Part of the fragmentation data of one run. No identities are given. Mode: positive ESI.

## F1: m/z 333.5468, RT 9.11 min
#m/z (Th)	Height
332.030	35
331.778	24
330.772	32
329.928	37
322.665	33
319.035	24
317.052	25
315.931	81
315.245	100
315.007	60
314.164	45
312.995	32
311.862	65
308.874	34
304.059	44
296.221	75
291.960	22
280.272	27
277.055	35
258.180	50
256.803	24
244.990	43
244.085	31
236.083	90
221.075	38
216.984	71
193.167	53
105.053	39

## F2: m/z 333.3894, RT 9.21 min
#m/z (Th)	Height
317.130	15
316.118	21
315.744	18
315.246	100
314.932	13
314.320	46
307.993	18
304.968	15
297.244	84
296.965	21
296.227	35
293.960	28
291.976	19
286.914	51
286.049	33
281.801	14
279.203	57
277.138	17
276.131	81
261.059	14
257.897	19
186.990	14
173.067	21
165.145	17
161.053	14
157.102	15
147.085	13
137.008	14

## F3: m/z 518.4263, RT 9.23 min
#m/z (Th)	Height
502.222	30
501.267	98
500.933	14
500.436	10
500.239	100
499.295	76
494.173	12
484.251	9
483.164	13
482.222	16
481.137	9
479.687	9
477.658	9
473.041	27
471.084	41
460.450	10
459.269	19
457.090	17
456.108	14
455.038	9
438.200	9
418.157	9
407.167	9
405.173	10
397.740	11
391.186	9
307.120	10
184.070	32

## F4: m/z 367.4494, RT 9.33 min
#m/z (Th)	Height
350.233	6
349.235	17
294.223	4
293.191	26
275.157	21
265.183	8
250.156	3
249.216	30
248.202	19
247.181	100
231.142	3
229.221	6
141.117	11
135.091	8

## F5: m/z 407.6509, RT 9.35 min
#m/z (Th)	Height
391.280	21
390.256	50
389.194	100
388.274	18
388.037	23
386.068	28
384.695	17
381.943	23
379.181	32
367.059	32
365.268	20
362.109	18
349.093	50
346.260	22
337.097	18
323.060	18
321.152	14
305.197	12
293.120	13
291.149	13
283.082	19
281.109	29
267.076	17
266.118	12
265.000	14
254.903	28
253.067	13
145.148	13

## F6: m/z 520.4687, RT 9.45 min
#m/z (Th)	Height
504.324	6
503.242	20
502.303	94
185.063	10
184.054	100

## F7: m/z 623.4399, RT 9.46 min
#m/z (Th)	Height
621.368	9
604.195	4
571.108	4
570.177	21
569.169	60
553.154	4
552.168	21
551.162	56
496.235	11
495.167	40
478.220	10
477.224	37
441.180	11
424.219	20
423.202	100
405.172	4
370.144	5
369.099	29
351.124	4

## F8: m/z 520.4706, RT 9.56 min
#m/z (Th)	Height
504.236	4
503.284	37
502.293	100
501.204	7
365.034	7
356.248	3
315.125	5
242.077	5
185.111	6
184.063	95

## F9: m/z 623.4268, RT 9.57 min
#m/z (Th)	Height
614.944	16
613.054	11
607.188	24
606.086	19
605.160	20
604.848	12
604.096	17
589.100	12
587.293	8
575.838	8
570.144	25
569.185	71
552.165	16
551.165	59
506.397	9
495.167	50
481.221	10
477.194	26
424.144	12
423.142	86
369.077	20
357.233	13
341.019	9
336.169	27
335.180	88
329.204	10
318.189	100
316.072	11

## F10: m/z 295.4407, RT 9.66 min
#m/z (Th)	Height
279.241	10
278.191	19
277.176	100
250.223	12
249.189	66
231.219	3
194.166	4
193.138	24
179.152	5
141.105	6
137.118	17
119.162	6

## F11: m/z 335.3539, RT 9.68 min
#m/z (Th)	Height
318.959	36
299.181	16
290.985	7
278.053	27
266.052	10
263.959	20
222.053	77
221.100	72
207.115	24
205.116	27
203.085	26
195.201	63
194.993	100
189.053	90
177.022	35
165.928	37
133.084	67
123.018	42
107.143	4

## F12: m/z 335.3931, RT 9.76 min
#m/z (Th)	Height
333.151	14
316.139	36
315.052	16
293.008	17
279.012	18
276.178	12
273.147	15
260.918	10
247.990	10
238.980	21
236.999	15
236.050	17
235.038	20
232.952	13
228.927	11
222.922	16
221.092	100
217.063	11
209.027	14
208.240	19
206.067	44
203.099	16
199.021	17
195.120	59
184.994	11
177.101	22
174.904	10
170.930	14

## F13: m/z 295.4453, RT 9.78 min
#m/z (Th)	Height
279.184	99
278.240	16
277.204	100
276.189	5
261.210	25
250.229	9
249.195	49
243.196	14
233.219	9
221.149	6
194.197	3
193.165	24
187.175	3
179.160	7
175.128	4
170.112	6
161.147	4
149.145	5
141.113	8
137.178	20
123.153	6
121.121	6

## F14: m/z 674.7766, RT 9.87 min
#m/z (Th)	Height
658.204	19
657.225	62
656.239	100
655.165	3
640.237	11
639.237	34
638.248	49
637.829	3
621.148	3
620.240	4
572.165	5
571.187	4
534.144	3
533.199	9
531.180	4
398.268	3
384.716	4
368.071	4
367.081	14
366.115	24
348.151	5
347.122	16
346.099	9
345.052	12
344.082	26
343.084	4
342.026	9
291.166	5

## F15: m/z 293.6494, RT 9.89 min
#m/z (Th)	Height
277.192	6
276.170	11
275.158	64
257.187	6
249.201	4
248.209	20
247.188	100
229.205	23
177.100	4
173.058	3
141.137	6
135.096	8

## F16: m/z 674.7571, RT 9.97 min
#m/z (Th)	Height
658.231	17
657.259	51
656.254	100
655.421	8
654.266	3
640.236	8
639.273	29
638.220	57
637.332	3
628.245	4
620.222	4
595.200	4
571.171	7
533.170	5
532.173	4
531.266	6
367.153	7
366.112	26
365.056	4
364.149	5
349.167	3
348.067	5
347.127	12
346.117	6
345.062	8
344.067	24
342.079	5
291.145	7

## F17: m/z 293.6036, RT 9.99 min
#m/z (Th)	Height
277.165	100
275.173	76
259.254	7
257.160	13
249.184	14
248.123	5
247.196	62
237.020	6
231.214	6
229.190	24
201.089	6
187.116	6
183.119	14
181.108	12
179.125	32
177.113	8
175.077	4
173.133	10
165.083	34
163.134	5
161.107	5
149.131	6
137.111	9
135.079	7
123.132	6
121.158	6
119.088	8
107.108	5

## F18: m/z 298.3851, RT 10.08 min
#m/z (Th)	Height
285.116	8
280.187	29
279.933	12
279.136	100
278.237	30
278.061	60
263.274	15
261.085	7
260.147	4
255.897	7
243.230	15
233.261	8
225.053	5
220.244	5
203.116	5
188.178	8
181.075	6
180.156	6
178.146	7
177.208	5
175.178	4
173.115	6
170.037	10
165.130	9
148.054	5
141.157	18
138.984	5
122.117	8

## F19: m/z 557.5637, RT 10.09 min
#m/z (Th)	Height
541.213	7
540.248	28
539.946	15
539.237	100
538.372	10
522.296	9
522.026	8
521.190	30
520.007	5
373.237	5
372.980	5
371.085	10
370.330	5
356.141	6
355.154	22
354.667	7
353.236	7
353.058	14
352.781	8
338.212	14
337.937	8
337.218	61
188.124	5
187.083	24
185.228	10
170.105	5
169.096	26
167.059	7

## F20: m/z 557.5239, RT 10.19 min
#m/z (Th)	Height
540.255	27
539.250	100
522.280	11
521.216	30
520.521	4
371.179	19
370.891	6
356.109	5
355.167	38
354.004	8
353.125	28
352.879	19
352.215	3
338.201	9
337.185	38
336.882	12
203.139	8
188.051	4
187.067	44
185.106	26
169.110	36
167.049	10

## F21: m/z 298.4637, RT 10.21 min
#m/z (Th)	Height
288.897	9
286.317	11
282.305	11
281.270	31
280.156	100
279.193	78
263.151	57
262.148	23
261.279	6
245.227	26
244.093	14
235.272	12
219.116	5
189.052	8
187.053	12
185.929	7
184.959	7
181.022	7
179.146	15
169.990	7
167.147	16
165.067	10
160.989	12
156.959	9
156.147	8
137.960	11
113.053	12
109.134	18

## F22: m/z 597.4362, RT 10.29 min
#m/z (Th)	Height
581.126	5
580.350	9
579.303	13
578.305	5
566.272	5
556.835	5
537.213	5
536.522	6
535.346	15
513.179	4
510.557	4
485.301	8
484.205	39
483.187	100
473.209	5
424.169	5
413.168	5
412.214	9
411.206	30
410.491	4
397.230	5
396.225	28
395.187	50
367.782	4
351.216	12
335.304	4
318.270	6
297.024	24

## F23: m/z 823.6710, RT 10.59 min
#m/z (Th)	Height
821.647	25
821.477	56
805.426	52
804.304	22
804.055	30
803.136	37
786.258	25
777.317	20
776.238	33
775.176	42
770.283	31
769.300	45
764.057	23
761.395	29
761.183	28
757.216	21
752.328	26
751.268	60
751.015	33
695.254	31
677.300	27
625.138	26
624.229	46
623.161	100
570.201	22
569.246	30
525.160	33
423.236	25

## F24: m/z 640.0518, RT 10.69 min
#m/z (Th)	Height
623.914	11
622.856	35
582.288	18
581.354	35
579.264	20
555.160	16
554.215	21
553.213	69
525.239	13
514.157	14
513.167	18
475.043	20
474.010	100
456.009	71
455.179	82
438.263	12
437.291	18
437.109	22
396.269	13
395.263	25
378.146	18
377.238	13
375.153	24
372.865	19
315.223	15
312.897	32
287.157	17
271.162	10

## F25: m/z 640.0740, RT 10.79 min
#m/z (Th)	Height
580.237	9
579.304	22
577.365	3
527.213	4
526.186	25
525.212	100
513.192	3
465.248	6
455.219	5
454.207	14
453.238	52
438.284	11
437.232	44
393.297	9
378.204	4
377.254	17
375.224	3
340.149	6
339.138	24
251.096	7

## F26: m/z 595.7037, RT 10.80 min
#m/z (Th)	Height
578.272	15
577.360	6
577.119	10
576.125	11
568.174	7
559.258	6
552.439	9
510.204	22
509.199	72
494.326	8
471.238	14
470.195	20
469.163	100
375.145	22
347.199	10
332.105	7
331.120	34
315.102	10
313.247	8
287.059	16
271.102	12
264.973	7
259.159	6
257.082	13
243.112	28
215.044	10
213.053	8
183.143	6

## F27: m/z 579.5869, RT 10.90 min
#m/z (Th)	Height
467.179	7
466.184	22
465.196	100
412.197	9
411.217	69
378.259	11
377.206	58
298.057	4
297.074	22
225.084	10

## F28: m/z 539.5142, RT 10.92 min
#m/z (Th)	Height
522.267	3
522.122	30
521.651	4
521.186	100
520.333	4
503.337	4
371.188	3
355.093	4
353.979	10
353.235	7
353.028	43
352.228	4
337.079	22
187.147	3
185.122	24
169.113	21
167.105	19
151.091	4

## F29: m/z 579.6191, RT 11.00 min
#m/z (Th)	Height
467.173	4
466.192	28
465.176	100
413.078	4
412.197	20
411.196	77
378.186	12
377.217	48
298.049	4
297.112	24
225.054	13
191.188	4

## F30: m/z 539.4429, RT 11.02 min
#m/z (Th)	Height
530.272	15
523.108	9
522.275	28
521.259	100
520.215	16
519.992	11
495.189	10
482.444	10
455.195	10
447.014	15
446.007	14
439.182	9
427.152	10
426.027	14
425.503	8
387.143	10
371.190	23
353.929	9
353.079	25
352.841	17
352.656	18
337.224	12
257.132	18
223.123	9
187.051	11
185.128	18
169.145	36
167.096	11

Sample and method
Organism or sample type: Fungi
Acquired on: amaZon X
Preparation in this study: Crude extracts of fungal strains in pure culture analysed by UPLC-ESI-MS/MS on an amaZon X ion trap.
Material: crude extract of pure fungal culture
Setting: root endosphere isolate
Method: UPLC-ESI-MS/MS, amaZon X
Study: Metabolomics-based chemotaxonomy of root endophytic fungi - UPLC-ESI-MS/MS dataset
